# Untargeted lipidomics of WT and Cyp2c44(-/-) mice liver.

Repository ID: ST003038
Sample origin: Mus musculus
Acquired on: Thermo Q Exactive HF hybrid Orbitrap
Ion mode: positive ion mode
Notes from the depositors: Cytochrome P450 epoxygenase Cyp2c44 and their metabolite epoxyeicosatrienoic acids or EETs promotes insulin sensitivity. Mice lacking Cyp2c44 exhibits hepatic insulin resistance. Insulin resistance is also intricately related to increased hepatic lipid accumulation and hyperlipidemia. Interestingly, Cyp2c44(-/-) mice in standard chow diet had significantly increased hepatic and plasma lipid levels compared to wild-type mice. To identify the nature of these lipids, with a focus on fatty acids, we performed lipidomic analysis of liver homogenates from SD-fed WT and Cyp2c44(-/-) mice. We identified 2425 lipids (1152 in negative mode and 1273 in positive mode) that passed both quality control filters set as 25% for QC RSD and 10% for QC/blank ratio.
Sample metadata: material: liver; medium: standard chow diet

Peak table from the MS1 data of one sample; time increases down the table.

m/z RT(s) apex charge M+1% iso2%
654.4356 347 2.1e6 - - -
328.2847 347 1.7e6 - - -
437.3622 347 1.2e6 - - -
438.2978 348 9.1e6 1 26 -
692.4151 348 1.7e6 1 43 -
412.2882 348 1.6e6 - - -
468.3083 348 4.0e6 1 25 -
420.3830 348 1.9e6 - - -
544.3837 348 1.3e6 - - -
482.4204 349 2.0e6 1 35 -
341.3050 349 1.7e6 - - -
604.3616 350 5.2e6 1 36 -
716.4507 350 1.9e6 1 42 -
738.4931 352 2.5e6 - - -
313.2739 352 2.3e6 - - -
684.4237 352 1.8e6 1 45 -
606.3411 352 1.4e6 - - -
409.3676 352 1.3e6 - - -
442.3888 353 3.0e6 1 31 -
339.3259 353 2.2e6 - - -
356.3524 353 2.2e6 - - -
664.4196 353 1.8e6 1 39 -
425.3626 353 1.5e6 - - -
330.3004 353 1.3e6 - - -
592.3617 353 1.3e6 - - -
650.4228 353 1.2e6 1 49 -
426.3563 353 9.7e5 - - -
658.4079 353 6.1e6 1 36 -
312.3628 353 3.1e6 - - -
616.3615 353 2.9e6 - - -
346.2776 353 2.5e6 - - -
452.4212 353 2.3e6 - - -
512.4304 353 2.3e6 1 29 -
456.3321 353 2.0e6 1 29 -
486.4152 353 1.8e6 1 32 -
806.5567 353 1.6e6 1 55 -
698.3826 353 1.5e6 - - -
336.2018 353 1.4e6 - - -
798.4934 353 1.2e6 - - -
386.3631 353 1.1e6 - - -
760.4769 353 1.0e6 - - -
770.4603 354 9.7e6 1 43 -
536.3709 354 7.5e6 1 32 -
440.3138 354 5.4e6 1 23 -
558.3536 354 5.3e6 - - -
461.3605 354 5.0e6 1 29 -
578.3799 354 3.8e6 - - -
439.3783 354 3.8e6 1 26 -
476.3161 354 3.6e6 - - -
556.3985 354 3.5e6 - - -
656.3938 354 3.2e6 1 38 -
518.3214 354 3.2e6 - - -
892.5334 354 3.0e6 1 52 -
608.3930 354 2.7e6 1 35 -
251.0469 354 2.3e6 - - -
694.4652 354 1.9e6 1 38 -
491.3710 354 1.8e6 - - -
300.2537 354 1.7e6 - - -
924.5224 354 1.5e6 - - -
341.1576 354 1.5e6 - - -
353.1574 354 1.4e6 - - -
397.1837 354 1.4e6 - - -
392.2280 354 1.4e6 - - -
461.2881 354 1.4e6 - - -
295.1156 354 1.2e6 - - -
908.5288 354 1.2e6 - - -
339.1418 354 1.1e6 - - -
836.5053 354 1.1e6 - - -
492.4040 354 1.1e6 - - -
890.5171 354 1.1e6 - - -
918.5397 354 1.1e6 - - -
217.0183 354 1.0e6 - - -
574.3862 354 9.7e5 - - -
714.4338 354 9.5e5 - - -
358.3683 355 5.9e6 1 25 -
716.4001 355 3.0e6 1 33 -
630.3773 355 2.2e6 1 36 -
699.3726 355 1.9e6 1 41 -
606.3773 355 1.9e6 1 36 -
692.4509 355 1.9e6 1 44 -
736.4417 355 9.8e5 - - -
408.2933 356 7.9e6 1 27 -
934.5312 356 5.4e6 1 54 -
610.3361 356 1.9e6 1 42 -
694.4062 356 1.9e6 1 43 -
464.3136 356 1.7e6 - - -
376.2331 356 1.4e6 - - -
482.4051 356 1.3e6 - - -
393.3729 357 5.2e6 1 25 -
285.2215 357 3.9e6 - - -
411.3834 357 3.0e6 - - -
552.3660 357 2.2e6 - - -
334.1861 357 2.2e6 - - -
372.3109 357 1.0e6 - - -
662.4381 358 3.2e6 1 40 25
362.2173 358 2.3e6 1 19 -
624.3515 358 1.3e6 - - -
566.3455 358 1.1e6 - - -
666.4368 358 9.9e5 - - -
391.2033 359 9.4e6 1 24 -
